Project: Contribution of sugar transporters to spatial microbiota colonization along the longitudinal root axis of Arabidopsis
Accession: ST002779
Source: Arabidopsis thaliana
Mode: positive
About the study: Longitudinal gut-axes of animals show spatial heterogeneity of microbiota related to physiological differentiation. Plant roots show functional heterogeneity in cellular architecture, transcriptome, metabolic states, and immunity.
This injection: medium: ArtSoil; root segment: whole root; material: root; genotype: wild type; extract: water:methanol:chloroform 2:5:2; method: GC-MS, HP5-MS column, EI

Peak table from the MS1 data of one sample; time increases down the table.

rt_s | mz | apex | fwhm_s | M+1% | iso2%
900 | 369.116 | 3.2e3 | 2 | - | -
901 | 458.967 | 8.0e3 | 2 | 47 | -
903 | 129.035 | 4.0e3 | 3 | - | -
903 | 217.100 | 1.1e4 | 2 | - | -
903 | 117.036 | 6.2e3 | 3 | - | -
903 | 131.070 | 3.5e3 | 2 | - | -
904 | 218.105 | 3.4e3 | 2 | - | -
904 | 319.152 | 3.3e3 | 2 | 32 | 17
909 | 227.097 | 1.0e4 | 2 | 24 | 12
909 | 353.112 | 5.5e3 | 2 | 30 | -
909 | 189.086 | 4.7e3 | 2 | - | -
909 | 205.105 | 1.3e4 | 2 | 22 | -
909 | 375.160 | 4.9e3 | 2 | 36 | 18
909 | 285.112 | 4.1e3 | 2 | - | -
911 | 333.135 | 7.3e3 | 3 | 33 | 17
911 | 319.152 | 5.2e3 | 3 | - | -
912 | 292.130 | 6.8e3 | 3 | - | -
913 | 157.066 | 3.9e3 | 3 | - | -
913 | 203.090 | 3.7e3 | 2 | - | -
913 | 189.074 | 1.9e4 | 2 | 23 | -
913 | 218.107 | 1.1e4 | 2 | - | -
913 | 129.070 | 8.0e3 | 2 | - | -
913 | 305.137 | 5.6e3 | 3 | - | -
913 | 129.035 | 4.9e3 | 3 | - | -
913 | 231.087 | 4.2e3 | 2 | - | -
913 | 143.051 | 3.8e3 | 3 | - | -
913 | 243.116 | 3.7e3 | 2 | - | -
913 | 361.162 | 3.6e3 | 2 | 30 | -
913 | 345.135 | 3.6e3 | 2 | 35 | 30
913 | 291.123 | 3.2e3 | 2 | - | -
913 | 117.035 | 7.4e3 | 3 | - | -
913 | 133.046 | 6.5e3 | 2 | - | -
913 | 133.013 | 6.4e3 | 2 | - | -
913 | 435.181 | 5.8e3 | 2 | 36 | 22
913 | 219.102 | 4.4e3 | 2 | - | -
913 | 345.132 | 4.3e3 | 2 | 29 | 25
913 | 147.172 | 4.2e3 | 11 | - | -
913 | 169.066 | 3.6e3 | 2 | - | -
914 | 200.109 | 4.7e3 | 1 | - | -
916 | 201.080 | 5.8e3 | 2 | 18 | 14
916 | 117.069 | 5.5e3 | 2 | - | -
916 | 157.101 | 4.8e3 | 2 | - | -
916 | 291.128 | 9.1e3 | 2 | - | -
919 | 217.100 | 9.0e3 | 4 | - | -
919 | 237.127 | 1.0e4 | 2 | 17 | 8
919 | 333.183 | 5.0e3 | 2 | 35 | -
919 | 175.144 | 4.0e3 | 2 | 19 | -
919 | 423.232 | 3.4e3 | 2 | 35 | 17
919 | 348.207 | 4.2e3 | 2 | - | -
919 | 382.193 | 3.1e3 | 2 | - | -
919 | 218.107 | 3.2e3 | 2 | - | -
919 | 95.083 | 3.3e3 | 2 | - | -
920 | 117.035 | 2.7e4 | 2 | 10 | 7
920 | 84.055 | 5.7e3 | 2 | - | -
920 | 67.053 | 5.0e3 | 2 | - | -
920 | 129.036 | 1.4e4 | 2 | - | -
920 | 311.236 | 8.5e3 | 2 | 28 | -
920 | 81.068 | 4.2e3 | 3 | - | -
920 | 96.055 | 3.9e3 | 2 | - | -
920 | 185.097 | 3.2e3 | 2 | - | -
922 | 327.109 | 7.1e3 | 2 | 23 | -
922 | 110.020 | 4.8e3 | 2 | - | -
922 | 384.129 | 4.7e3 | 2 | 30 | -
922 | 332.148 | 4.4e3 | 2 | - | -
922 | 286.083 | 3.4e3 | 2 | - | -
922 | 189.084 | 3.2e3 | 2 | - | -
923 | 174.110 | 5.7e3 | 2 | - | -
924 | 161.097 | 5.6e3 | 2 | 12 | -
925 | 286.253 | 4.4e3 | 2 | 24 | -
925 | 360.148 | 5.5e3 | 2 | - | -
925 | 286.251 | 4.7e3 | 2 | 23 | -
925 | 277.144 | 1.6e4 | 2 | - | -
925 | 131.035 | 9.3e3 | 5 | - | -
925 | 345.132 | 7.4e3 | 2 | 35 | 20
925 | 278.143 | 4.4e3 | 2 | - | -
925 | 220.095 | 3.5e3 | 2 | - | -
925 | 379.157 | 3.4e3 | 2 | - | -
926 | 189.074 | 2.3e4 | 2 | 23 | -
926 | 433.166 | 2.3e4 | 2 | 42 | -
926 | 157.066 | 2.2e4 | 2 | 16 | 6
926 | 129.070 | 2.1e4 | 2 | - | -
926 | 149.053 | 2.1e4 | 3 | - | -
926 | 359.148 | 2.0e4 | 2 | 33 | 17
926 | 117.036 | 1.7e4 | 2 | 10 | 10
926 | 103.056 | 1.6e4 | 2 | 12 | -
926 | 331.153 | 1.4e4 | 2 | 34 | -
926 | 435.177 | 1.3e4 | 2 | 40 | 21
926 | 191.088 | 1.1e4 | 2 | 20 | -
926 | 143.050 | 1.1e4 | 2 | 13 | -
926 | 229.105 | 1.0e4 | 2 | 26 | -
926 | 133.046 | 9.1e3 | 2 | - | -
926 | 133.013 | 8.3e3 | 2 | - | -
926 | 129.035 | 7.4e3 | 3 | - | -
926 | 130.058 | 6.5e3 | 1 | - | -
926 | 291.123 | 6.4e3 | 2 | - | -
926 | 89.041 | 5.8e3 | 2 | - | -
926 | 245.100 | 4.8e3 | 2 | - | -
926 | 406.177 | 4.5e3 | 2 | - | -
926 | 405.171 | 3.8e3 | 2 | - | -
926 | 423.181 | 3.8e3 | 2 | 36 | 23
